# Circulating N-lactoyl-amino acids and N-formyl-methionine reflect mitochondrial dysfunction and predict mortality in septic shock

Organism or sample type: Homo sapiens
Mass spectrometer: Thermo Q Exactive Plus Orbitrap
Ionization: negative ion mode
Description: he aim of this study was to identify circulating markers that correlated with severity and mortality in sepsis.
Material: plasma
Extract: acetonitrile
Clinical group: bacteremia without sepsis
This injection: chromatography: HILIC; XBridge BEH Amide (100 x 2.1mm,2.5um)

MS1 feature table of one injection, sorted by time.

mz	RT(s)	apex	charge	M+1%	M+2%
286.772	254	8.0e4	-	-	-
157.087	254	7.9e4	-	-	-
139.051	254	4.6e4	-	-	-
138.890	254	4.5e4	-	-	-
212.091	255	6.0e5	1	14	-
158.082	255	5.3e5	-	-	-
203.071	255	5.0e5	-	-	-
268.801	255	4.3e5	-	-	-
159.077	255	3.6e5	-	-	-
270.798	255	2.9e5	-	-	-
266.804	255	2.4e5	-	-	-
185.043	255	2.3e5	-	-	-
210.932	255	2.2e5	-	-	-
214.077	255	2.2e5	-	-	-
210.842	255	1.9e5	-	-	-
186.077	255	1.8e5	-	-	-
283.164	255	1.2e5	-	-	-
328.757	255	7.7e4	-	-	-
249.079	255	7.5e4	-	-	-
258.921	255	6.3e4	-	-	-
226.075	255	6.3e4	-	-	-
110.036	255	6.2e4	-	-	-
76.959	255	4.5e4	-	-	-
102.038	255	4.5e4	-	-	-
284.268	255	3.5e4	-	-	-
296.074	256	1.9e5	-	-	-
182.049	256	1.8e5	-	-	-
599.224	256	1.7e5	-	-	-
170.080	256	1.3e5	-	-	-
122.025	256	1.1e5	-	-	-
259.155	256	1.0e5	-	-	-
229.048	256	7.1e4	-	-	-
119.045	256	6.7e4	-	-	-
228.064	256	6.1e4	-	-	-
115.051	256	5.6e4	-	-	-
280.097	256	5.2e4	-	-	-
188.093	256	5.0e4	-	-	-
113.055	256	4.1e4	-	-	-
145.051	256	3.3e4	-	-	-
233.078	257	5.0e5	-	-	-
131.084	257	4.1e5	-	-	-
91.051	257	3.3e5	-	-	-
143.046	257	3.1e5	-	-	-
103.015	257	2.4e5	-	-	-
231.068	257	1.9e5	-	-	-
304.123	257	1.7e5	-	-	-
172.958	257	1.2e5	-	-	-
317.039	257	1.0e5	-	-	-
94.981	257	1.0e5	-	-	-
188.010	257	8.5e4	-	-	-
187.109	257	6.2e4	-	-	-
396.954	257	5.8e4	-	-	-
99.958	257	5.5e4	-	-	-
230.072	257	4.1e4	-	-	-
301.021	258	6.9e5	1	10	32
306.058	258	4.3e5	-	-	-
253.108	258	3.7e5	1	15	-
279.039	258	1.4e5	-	-	-
217.977	258	1.4e5	-	-	-
358.980	258	1.4e5	-	-	-
244.060	258	1.3e5	-	-	-
589.232	258	1.1e5	-	-	-
328.040	258	9.6e4	-	-	-
129.092	258	7.3e4	-	-	-
342.987	258	6.2e4	-	-	-
139.015	258	3.2e4	-	-	-
487.132	260	3.2e5	-	-	-
294.113	260	3.1e5	2	30	-
372.076	260	2.8e5	1	21	-
327.024	260	2.8e5	-	-	-
265.044	260	1.8e5	-	-	-
118.918	260	1.5e5	-	-	-
527.213	260	1.5e5	1	31	-
325.066	260	1.0e5	-	-	-
329.021	260	9.0e4	-	-	-
509.114	260	8.7e4	-	-	-
360.977	260	6.6e4	-	-	-
360.998	260	5.2e4	-	-	-
158.939	260	4.9e4	-	-	-
227.129	260	4.4e4	-	-	-
125.036	260	4.1e4	-	-	-
203.093	260	3.3e4	-	-	-
171.066	260	3.2e4	-	-	-
140.010	261	7.5e5	-	-	-
240.975	261	5.9e5	1	5	31
199.805	261	5.4e5	-	-	-
427.086	261	3.7e5	-	-	-
139.026	261	3.6e5	-	-	-
200.104	261	2.8e5	-	-	-
96.021	261	2.5e5	-	-	-
298.933	261	2.3e5	-	-	-
384.080	261	1.7e5	-	-	-
300.931	261	1.3e5	-	-	-
449.068	261	1.3e5	-	-	-
539.250	261	1.2e5	-	-	-
358.889	261	9.5e4	-	-	-
356.892	261	8.9e4	-	-	-
261.125	261	8.5e4	-	-	-
257.819	261	6.7e4	-	-	-
448.977	261	5.2e4	-	-	-
360.886	261	3.8e4	-	-	-
189.056	262	3.5e5	-	-	-
244.083	262	3.4e5	-	-	-
389.021	262	3.4e5	-	-	-
254.080	262	3.3e5	-	-	-
184.013	262	2.5e5	-	-	-
97.005	262	2.3e5	-	-	-
367.039	262	1.2e5	-	-	-
300.952	262	1.2e5	-	-	-
119.078	262	1.2e5	-	-	-
256.077	262	1.1e5	-	-	-
446.980	262	1.0e5	-	-	-
504.939	262	6.5e4	-	-	-
106.041	262	6.3e4	-	-	-
280.059	262	5.7e4	-	-	-
204.998	262	5.4e4	-	-	-
281.099	262	4.3e4	-	-	-
322.077	262	4.3e4	-	-	-
265.019	262	4.3e4	-	-	-
227.044	262	4.0e4	-	-	-
184.073	262	4.0e4	-	-	-
122.000	262	3.6e4	-	-	-
220.063	263	7.4e5	-	-	-
146.046	263	6.0e5	-	-	-
613.359	263	4.4e5	1	38	-
216.056	263	3.8e5	-	-	-
219.066	263	1.7e5	-	-	-
325.040	263	1.6e5	-	-	-
281.034	263	1.4e5	-	-	-
363.105	263	7.5e4	-	-	-
382.999	263	4.6e4	-	-	-
265.056	263	4.5e4	-	-	-
246.067	264	5.1e5	1	11	32
176.994	264	4.5e5	-	-	-
72.993	264	2.5e5	-	-	-
144.030	264	2.4e5	1	17	-
303.072	264	2.4e5	-	-	-
261.029	264	2.4e5	-	-	-
223.009	264	2.0e5	-	-	-
277.074	264	1.6e5	-	-	-
318.997	264	1.3e5	-	-	-
252.065	264	1.3e5	-	-	-
307.090	264	1.1e5	-	-	-
415.198	264	1.0e5	-	-	-
201.038	264	1.0e5	-	-	-
267.994	264	7.5e4	-	-	-
302.053	264	5.9e4	-	-	-
276.077	264	5.8e4	-	-	-
100.946	264	5.6e4	-	-	-
300.986	264	5.5e4	-	-	-
222.012	264	4.6e4	-	-	-
300.040	264	4.4e4	-	-	-
318.000	264	4.3e4	-	-	-
234.952	264	4.1e4	-	-	-
286.912	264	3.2e4	-	-	-
194.906	266	4.8e5	-	-	-
195.064	266	2.0e5	-	-	-
178.991	266	1.7e5	-	-	-
219.078	266	1.2e5	-	-	-
195.906	266	9.4e4	-	-	-
225.113	266	9.0e4	-	-	-
122.025	266	8.7e4	-	-	-
117.929	266	8.3e4	-	-	-
267.124	266	7.5e4	-	-	-
152.058	266	7.2e4	-	-	-
198.976	266	5.0e4	-	-	-
220.887	266	4.9e4	-	-	-
150.023	266	4.8e4	-	-	-
322.978	266	4.3e4	-	-	-
416.848	266	4.3e4	-	-	-
114.056	266	3.8e4	-	-	-
222.968	266	3.3e4	-	-	-
128.072	267	5.0e5	-	-	-
174.077	267	4.6e5	-	-	-
208.935	267	3.7e5	-	-	-
212.091	267	3.5e5	-	-	-
116.973	267	3.0e5	-	-	-
233.026	267	2.4e5	-	-	-
131.084	267	2.2e5	-	-	-
309.086	267	1.7e5	-	-	-
146.966	267	1.6e5	-	-	-
210.932	267	1.4e5	-	-	-
172.062	267	1.2e5	-	-	-
157.037	267	9.4e4	-	-	-
235.023	267	8.8e4	-	-	-
200.043	267	7.3e4	-	-	-
220.029	267	7.0e4	-	-	-
167.932	267	6.8e4	-	-	-
121.944	267	5.8e4	-	-	-
257.140	267	5.3e4	-	-	-
213.088	267	5.1e4	-	-	-
272.883	267	4.4e4	-	-	-
185.022	267	3.9e4	-	-	-
140.913	267	3.5e4	-	-	-
209.934	267	3.4e4	-	-	-
181.037	268	3.9e5	-	-	-
74.962	268	1.1e5	-	-	-
146.082	268	1.0e5	-	-	-
212.024	268	9.5e4	-	-	-
336.061	268	6.6e4	-	-	-
